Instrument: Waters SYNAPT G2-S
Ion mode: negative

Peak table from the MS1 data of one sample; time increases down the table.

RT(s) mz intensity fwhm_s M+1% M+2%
372 431.228 4.0e3 5 - -
372 675.304 3.8e3 6 74 -
372 381.158 2.9e3 4 - -
372 690.306 1.5e3 9 43 -
372 439.313 3.6e2 8 - -
373 201.113 2.7e3 6 - -
373 213.112 1.9e3 5 - -
373 407.007 1.3e3 10 - -
374 253.050 2.4e3 8 - -
374 387.165 2.0e3 5 - -
374 339.034 1.4e3 10 - -
374 495.222 1.0e3 9 - -
374 285.170 6.1e2 11 - -
375 210.113 3.5e3 6 - -
375 489.067 2.0e3 10 - -
375 392.135 1.9e3 7 - -
375 301.201 1.2e3 5 - -
376 165.018 1.7e3 3 - -
376 255.159 1.6e3 6 - -
376 445.245 1.4e3 7 - -
376 367.048 1.3e3 8 - -
376 425.180 1.1e3 11 - -
376 617.282 8.3e2 7 - -
376 557.132 7.4e2 15 - -
376 257.174 7.2e2 3 - -
376 217.016 4.5e2 12 - -
377 371.131 2.8e3 4 - -
377 541.029 1.7e3 18 31 -
377 399.166 1.2e3 6 - -
377 413.181 9.1e2 28 - -
377 427.192 6.9e2 7 - -
377 344.152 6.0e2 33 - -
377 509.038 5.7e2 17 - -
377 1189.560 3.9e2 5 - -
377 508.225 3.8e2 7 - -
378 337.131 2.8e3 4 - -
378 385.186 1.9e3 6 25 -
378 271.154 1.8e3 9 - -
378 371.207 1.6e3 3 - -
378 429.212 1.3e3 5 - -
378 411.166 1.2e3 5 - -
378 417.211 9.0e2 18 - -
378 353.032 8.7e2 10 - -
378 554.106 5.1e2 13 - -
378 379.143 3.3e2 5 - -
379 200.128 4.1e3 5 - -
379 212.128 2.7e3 6 - -
379 473.072 2.6e3 6 - -
379 375.202 2.2e3 4 - -
379 196.097 2.1e3 6 - -
379 329.160 1.8e3 3 - -
379 497.202 1.7e3 3 - -
379 433.206 8.2e2 10 - -
379 311.149 4.6e2 12 - -
379 558.139 4.5e2 12 - -
379 312.180 4.5e2 8 - -
379 704.312 4.0e2 5 - -
379 511.251 3.8e2 6 - -
379 373.257 3.1e2 8 - -
380 957.505 2.0e3 4 - -
380 406.136 1.4e3 4 - -
380 407.171 1.3e3 4 - -
380 297.170 1.3e3 4 - -
380 258.170 1.3e3 9 - -
380 187.096 5.7e2 4 - -
380 318.140 4.1e2 13 - -
380 426.162 4.1e2 6 - -
380 443.228 4.0e2 20 - -
380 169.123 3.4e2 5 - -
380 367.210 3.3e2 10 - -
380 370.983 3.0e2 6 - -
380 426.185 2.2e2 7 - -
382 359.184 4.2e3 3 - -
382 334.166 2.7e3 4 - -
382 455.192 2.2e3 4 21 -
382 375.157 1.8e3 3 - -
382 155.107 1.7e3 3 - -
382 215.128 1.3e3 7 - -
382 351.180 9.7e2 10 - -
382 407.131 9.4e2 6 - -
382 399.201 9.2e2 6 - -
382 240.124 8.8e2 4 - -
382 352.122 7.6e2 5 - -
382 418.223 4.4e2 13 - -
382 451.158 3.1e2 11 - -
383 304.122 3.5e3 8 - -
383 393.064 2.3e3 9 23 -
383 162.022 1.1e3 8 - -
383 267.123 9.1e2 10 - -
383 583.311 7.8e2 7 - -
383 128.035 6.0e2 6 - -
383 223.133 4.3e2 9 - -
383 412.206 3.7e2 17 - -
383 341.196 3.1e2 11 - -
383 349.131 3.0e2 7 - -
384 483.184 3.0e3 5 - -
384 389.179 1.7e3 7 - -
384 457.208 1.7e3 9 - -
384 249.116 1.3e3 7 - -
384 292.121 1.3e3 5 - -
384 163.039 6.9e2 5 - -
384 235.133 6.9e2 11 - -
384 350.169 4.1e2 16 - -
384 317.141 3.3e2 8 - -
384 287.056 2.8e2 8 - -
385 356.153 2.9e3 7 18 -
385 367.012 2.5e3 10 16 -
385 270.170 1.9e3 8 - -
385 711.315 1.7e3 7 - -
385 348.147 9.9e2 5 - -
385 431.228 8.9e2 7 - -
385 367.175 8.6e2 16 - -
385 539.249 6.2e2 9 - -
385 443.190 4.0e2 17 - -
385 229.144 3.8e2 8 - -
385 367.215 3.4e2 8 - -
386 475.086 2.8e3 7 - -
386 161.100 2.7e3 4 - -
386 515.155 2.0e3 6 - -
386 433.242 6.7e2 6 - -
386 119.049 4.8e2 12 - -
386 365.195 3.7e2 8 - -
386 339.180 3.2e2 9 - -
386 371.242 3.1e2 7 - -
386 340.035 3.1e2 13 - -
387 212.128 3.9e3 5 14 -
387 364.179 2.3e3 6 20 -
387 386.164 8.7e2 3 - -
387 389.030 6.9e2 13 - -
387 527.248 6.3e2 9 - -
387 313.164 5.3e2 15 - -
387 378.157 4.7e2 17 - -
387 310.166 4.1e2 6 - -
387 465.212 2.9e2 8 - -
388 411.201 1.7e3 5 - -
388 543.043 1.0e3 18 - -
388 121.029 7.9e2 13 - -
388 299.186 6.0e2 20 - -
388 224.129 5.4e2 7 - -
388 292.154 3.8e2 9 - -
389 215.128 1.8e3 8 - -
389 255.159 1.5e3 4 - -
389 222.113 1.4e3 4 - -
389 362.164 9.1e2 6 - -
389 527.041 5.5e2 6 - -
389 554.102 4.3e2 21 - -
389 321.067 4.1e2 7 - -
389 315.180 3.8e2 20 - -
389 691.184 3.7e2 6 - -
389 470.188 3.5e2 7 - -
389 321.599 3.0e2 6 - -
390 419.228 3.0e3 7 - -
390 241.086 2.8e3 14 19 -
390 889.366 2.1e3 4 - -
390 512.267 2.0e3 6 40 -
390 295.155 8.8e2 4 - -
390 343.213 5.5e2 12 - -
390 453.211 4.4e2 4 - -
390 391.196 3.9e2 19 - -
390 237.149 3.0e2 13 - -
390 282.171 2.5e2 5 - -
390 321.647 2.5e2 7 - -
391 256.155 4.2e3 4 - -
391 667.300 2.8e3 3 - -
391 427.197 2.4e3 6 28 -
391 495.223 2.3e3 8 34 -
391 349.165 1.5e3 16 - -
391 349.201 1.1e3 4 - -
391 388.180 9.2e2 12 - -
391 385.185 9.0e2 5 - -
391 379.012 8.8e2 25 - -
391 116.035 8.7e2 5 - -
391 973.483 8.2e2 5 - -
391 358.131 5.0e2 12 - -
391 283.154 4.2e2 27 - -
391 296.616 3.3e2 5 - -
391 442.190 3.0e2 12 - -
391 277.143 2.9e2 15 - -
391 321.683 2.6e2 8 - -
391 397.186 2.5e2 22 - -
392 1001.495 1.5e3 3 - -
392 998.542 1.2e3 4 - -
392 345.148 1.0e3 9 - -
392 955.495 1.0e3 3 - -
392 299.056 7.7e2 16 - -
392 135.045 6.6e2 13 - -
392 740.318 5.7e2 6 - -
392 291.090 4.5e2 22 - -
392 236.005 3.7e2 8 - -
392 181.122 3.2e2 9 - -
392 373.187 2.6e2 9 - -
394 343.025 2.4e3 12 13 -
394 665.076 1.9e3 5 32 15
394 643.095 8.7e2 9 35 -
394 660.119 8.6e2 7 - -
394 440.993 8.5e2 7 - -
394 324.052 6.7e2 14 - -
394 499.176 6.7e2 9 - -
394 483.224 6.2e2 11 - -
394 358.999 6.0e2 12 - -
394 323.148 5.5e2 10 - -
394 404.996 5.3e2 13 - -
394 274.110 3.9e2 5 - -
394 371.207 3.7e2 9 - -
394 279.161 2.8e2 8 - -
395 263.005 3.5e3 12 13 13
395 285.039 3.3e3 10 19 -
395 376.143 3.0e3 5 21 -
395 403.233 2.0e3 5 - -
395 236.092 4.1e2 8 - -
395 688.158 3.0e2 6 - -
395 693.035 2.8e2 6 - -
396 225.148 3.4e3 6 - -
396 413.217 3.2e3 5 - -
396 199.133 2.0e3 6 - -
396 162.022 1.7e3 6 - -
396 193.034 1.3e3 8 - -
396 245.048 1.2e3 9 - -
396 283.060 8.9e2 4 - -
396 451.159 8.7e2 7 - -
396 316.121 8.0e2 7 - -
396 543.048 6.9e2 12 - -
396 526.041 5.5e2 11 - -
396 386.158 4.5e2 14 - -
396 201.022 4.0e2 14 - -
396 293.138 3.6e2 7 - -
396 957.503 3.4e2 11 - -
397 227.128 2.3e3 6 - -
397 269.139 2.2e3 5 - -
397 225.112 1.8e3 5 - -
397 319.049 1.6e3 11 17 -
397 183.138 1.1e3 4 - -
397 331.139 7.3e2 7 - -
397 251.128 7.1e2 26 - -
397 459.222 6.5e2 9 - -
397 423.166 2.3e2 5 - -
398 270.170 2.2e3 5 - -
398 513.140 2.1e3 6 - -
398 425.180 1.5e3 7 - -
398 399.201 1.1e3 5 33 -
398 153.019 7.4e2 35 - -
398 369.121 7.1e2 6 - -
398 423.205 6.0e2 5 - -
398 387.165 5.6e2 6 - -
398 381.027 5.4e2 9 - -
398 367.212 4.3e2 17 - -
398 325.201 4.2e2 11 - -
398 301.070 3.2e2 9 - -
398 283.190 3.2e2 8 - -
398 509.037 3.1e2 13 - -
398 239.092 3.1e2 11 - -
398 395.202 2.6e2 7 - -
399 271.154 1.1e3 7 - -
399 377.153 6.9e2 5 - -
399 373.258 5.3e2 8 - -
399 348.184 3.7e2 11 - -
399 378.158 3.3e2 6 - -
399 241.051 2.8e2 10 - -
399 542.032 2.7e2 9 - -
399 212.001 2.6e2 9 - -
400 226.145 1.5e3 3 - -
400 157.122 1.2e3 3 - -
400 356.152 1.2e3 7 21 -
400 365.162 7.0e2 4 - -
400 425.218 5.8e2 4 - -
400 405.212 4.5e2 7 - -
400 389.218 3.4e2 14 - -
400 478.959 3.1e2 7 - -
400 427.159 2.8e2 9 - -
400 218.996 2.6e2 9 - -
400 390.195 2.5e2 6 - -
401 254.139 3.9e3 4 - -
401 238.108 2.3e3 3 - -
401 149.060 1.9e3 11 - -
401 720.993 8.8e2 7 - -
401 267.159 8.6e2 5 - -
401 437.181 5.8e2 6 - -
401 381.194 4.3e2 6 - -
401 443.191 3.8e2 11 - -
401 468.953 3.7e2 12 - -
401 973.193 2.7e2 15 - -
401 469.168 2.7e2 12 - -
402 197.154 3.6e3 3 - -
402 417.211 2.0e3 5 - -
402 242.175 1.4e3 3 - -
402 551.323 1.4e3 3 - -
402 346.169 1.3e3 9 30 -
402 265.143 1.1e3 5 - -
402 241.144 4.4e2 11 - -
402 211.133 3.9e2 13 - -
402 357.150 3.9e2 13 - -
402 536.252 3.8e2 7 - -
403 429.212 2.8e3 4 21 -
403 199.133 2.0e3 3 - -
403 464.182 1.1e3 3 - -
403 257.175 5.9e2 9 - -
403 416.989 3.4e2 8 - -
403 225.055 2.9e2 11 - -
405 416.200 2.7e3 5 - -
405 307.030 8.1e2 12 - -
405 267.123 5.2e2 22 - -
405 393.154 3.8e2 6 - -
405 248.129 3.0e2 9 - -
405 311.188 2.3e2 10 - -
406 421.243 1.4e3 4 - -
406 288.090 5.2e2 9 - -
406 445.242 4.3e2 16 - -
406 296.150 4.1e2 16 - -
406 405.176 3.6e2 8 - -
406 341.196 3.4e2 13 - -
406 315.180 2.3e2 11 - -
406 1003.195 2.2e2 22 - -
406 283.024 2.2e2 9 - -
407 621.325 4.2e3 7 - -
407 268.155 2.6e3 7 - -
407 403.233 2.3e3 5 29 -
407 345.154 1.3e3 6 - -
407 275.128 8.1e2 5 - -
407 589.313 5.9e2 5 - -
407 239.128 4.1e2 17 - -
407 351.180 4.0e2 13 - -
407 539.253 3.8e2 20 - -
407 362.145 2.7e2 7 - -
408 903.346 1.8e3 5 - -
408 651.305 1.3e3 5 - -
408 381.189 1.1e3 12 24 -
408 339.179 4.1e2 13 - -
408 290.999 3.8e2 8 - -
408 559.110 3.5e2 23 - -
408 217.016 3.3e2 12 - -
408 591.310 2.8e2 7 - -
408 350.169 2.3e2 10 - -
409 370.983 1.6e3 7 - -
409 378.010 8.9e2 8 - -
409 397.221 7.7e2 7 - -
409 257.081 6.8e2 9 - -
409 393.028 6.0e2 7 - -
409 386.957 4.9e2 9 - -
409 495.259 4.8e2 11 - -
409 307.191 4.3e2 7 - -
409 358.165 3.3e2 17 - -
409 309.171 2.8e2 6 - -
409 268.038 2.4e2 16 - -
409 322.167 2.2e2 5 - -
409 256.154 2.2e2 9 - -
410 341.159 2.5e3 3 - -
410 429.211 2.2e3 4 31 -
410 330.138 2.0e3 4 - -
410 213.148 1.5e3 4 - -
410 162.022 1.4e3 5 - -
410 454.153 1.3e3 4 - -
410 527.048 1.0e3 27 - -
410 296.185 8.5e2 7 - -
410 383.044 5.7e2 6 - -
410 345.171 3.3e2 6 - -
410 217.018 3.3e2 24 - -
410 318.136 3.1e2 23 - -
410 371.242 2.6e2 11 - -
411 288.126 1.8e3 11 22 -
411 281.138 1.6e3 11 - -
411 399.199 8.4e2 5 - -
411 362.070 8.0e2 9 - -
411 555.044 4.5e2 13 - -
411 243.032 4.0e2 11 - -
411 247.010 4.0e2 8 - -
411 361.154 3.9e2 12 - -
411 233.094 3.9e2 14 - -
411 269.175 3.8e2 22 - -
411 438.972 3.0e2 18 - -
411 412.178 2.9e2 10 - -
411 267.089 2.7e2 12 - -
411 169.122 2.5e2 11 - -
412 242.139 3.8e3 3 - -
412 956.455 9.8e2 17 - -
412 431.227 8.1e2 7 - -
412 201.112 7.7e2 6 - -
412 500.228 6.7e2 7 - -
412 264.124 6.0e2 7 - -
412 385.084 6.0e2 6 - -
412 429.249 5.9e2 12 - -
412 391.176 5.0e2 6 - -
412 427.231 5.0e2 6 - -
412 309.132 3.0e2 15 - -
412 280.973 2.8e2 5 - -
412 249.114 2.7e2 4 - -
413 402.170 1.1e3 6 36 73
413 213.022 7.4e2 9 - -
413 425.217 6.2e2 7 - -
413 400.179 6.1e2 8 - -
413 415.096 5.6e2 5 - -
413 317.033 4.8e2 8 - -
413 547.244 4.6e2 3 - -
413 366.197 3.7e2 10 - -
413 369.227 3.6e2 14 - -
413 350.163 3.4e2 4 - -
413 383.205 2.8e2 11 - -
414 327.217 3.1e3 10 20 -
414 283.118 9.1e2 20 - -
414 413.217 7.5e2 7 - -
414 357.170 6.8e2 8 - -
